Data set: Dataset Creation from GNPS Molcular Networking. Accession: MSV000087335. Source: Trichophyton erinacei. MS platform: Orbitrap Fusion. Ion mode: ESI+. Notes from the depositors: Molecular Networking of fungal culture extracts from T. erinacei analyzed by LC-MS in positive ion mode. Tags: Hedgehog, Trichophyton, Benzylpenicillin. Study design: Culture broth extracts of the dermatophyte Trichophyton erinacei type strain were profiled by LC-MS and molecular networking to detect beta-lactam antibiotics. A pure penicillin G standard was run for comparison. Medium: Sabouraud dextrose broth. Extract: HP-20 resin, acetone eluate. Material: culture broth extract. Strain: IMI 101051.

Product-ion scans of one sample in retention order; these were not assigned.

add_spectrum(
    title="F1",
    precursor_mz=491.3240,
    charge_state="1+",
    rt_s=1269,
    peak_list={211.134: 87, 437.327: 97, 454.446: 43, 455.329: 313, 472.346: 127, 473.322: 999, 474.257: 50}
)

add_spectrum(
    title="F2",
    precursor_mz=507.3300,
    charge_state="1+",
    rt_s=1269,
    peak_list={211.194: 43, 435.288: 57, 453.254: 134, 471.331: 393, 489.270: 999, 490.379: 53}
)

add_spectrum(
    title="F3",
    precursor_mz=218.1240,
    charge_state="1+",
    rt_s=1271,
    peak_list={136.135: 48, 138.006: 72, 144.075: 123, 147.140: 67, 159.064: 50, 161.075: 102, 162.003: 137, 164.035: 89, 172.055: 999, 173.109: 215, 175.110: 75, 175.975: 67, 177.056: 85, 189.136: 97, 190.078: 592, 191.065: 154, 200.097: 170, 201.065: 51}
)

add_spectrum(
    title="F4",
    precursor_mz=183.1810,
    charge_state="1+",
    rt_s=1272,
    peak_list={70.026: 66, 127.066: 136, 138.106: 999, 139.049: 96, 155.087: 925, 156.144: 99}
)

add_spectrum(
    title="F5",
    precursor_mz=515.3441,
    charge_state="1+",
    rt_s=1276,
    peak_list={195.100: 523, 276.031: 134, 285.201: 94, 293.270: 123, 294.284: 198, 303.066: 55, 328.049: 54, 343.313: 98, 344.294: 70, 345.107: 90, 441.152: 70, 447.144: 54, 491.116: 76, 497.382: 999, 498.268: 262}
)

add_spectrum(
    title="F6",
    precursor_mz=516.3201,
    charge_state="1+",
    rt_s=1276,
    peak_list={194.097: 135, 195.096: 345, 261.288: 81, 276.092: 188, 277.079: 117, 278.290: 196, 294.154: 213, 344.290: 194, 362.002: 76, 420.131: 90, 458.446: 98, 467.433: 98, 474.122: 74, 481.936: 94, 483.888: 79, 497.543: 82, 498.369: 999, 499.327: 679}
)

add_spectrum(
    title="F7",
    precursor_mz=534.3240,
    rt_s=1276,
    peak_list={195.095: 166, 196.049: 115, 279.133: 42, 304.203: 56, 344.232: 56, 515.199: 102, 516.392: 999}
)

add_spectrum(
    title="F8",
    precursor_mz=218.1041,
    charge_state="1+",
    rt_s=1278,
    peak_list={133.100: 66, 134.080: 74, 138.080: 61, 144.040: 130, 147.085: 94, 161.061: 70, 162.072: 167, 164.055: 81, 166.009: 69, 172.043: 999, 173.081: 176, 175.031: 55, 177.054: 112, 189.135: 58, 190.086: 557, 191.013: 69, 200.036: 235, 201.221: 57}
)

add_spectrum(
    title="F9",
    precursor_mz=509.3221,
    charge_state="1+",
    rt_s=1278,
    peak_list={211.206: 93, 455.373: 92, 472.385: 92, 473.324: 344, 490.310: 318, 491.331: 999, 492.322: 55}
)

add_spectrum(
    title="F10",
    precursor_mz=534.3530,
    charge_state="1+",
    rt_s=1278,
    peak_list={193.135: 47, 194.112: 61, 195.195: 479, 196.105: 88, 277.253: 51, 293.114: 109, 294.208: 68, 346.183: 103, 428.221: 191, 511.669: 40, 515.327: 446, 516.342: 999, 517.261: 272, 519.079: 55}
)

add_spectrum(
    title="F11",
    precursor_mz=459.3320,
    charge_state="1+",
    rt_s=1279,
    peak_list={143.061: 60, 301.297: 61, 355.152: 48, 356.219: 50, 390.950: 78, 405.493: 49, 422.404: 44, 423.338: 483, 424.335: 62, 441.333: 999, 442.344: 120}
)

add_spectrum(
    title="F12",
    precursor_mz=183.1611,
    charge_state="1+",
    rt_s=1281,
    peak_list={70.064: 94, 127.038: 104, 138.154: 999, 139.116: 81, 155.104: 962, 156.075: 77}
)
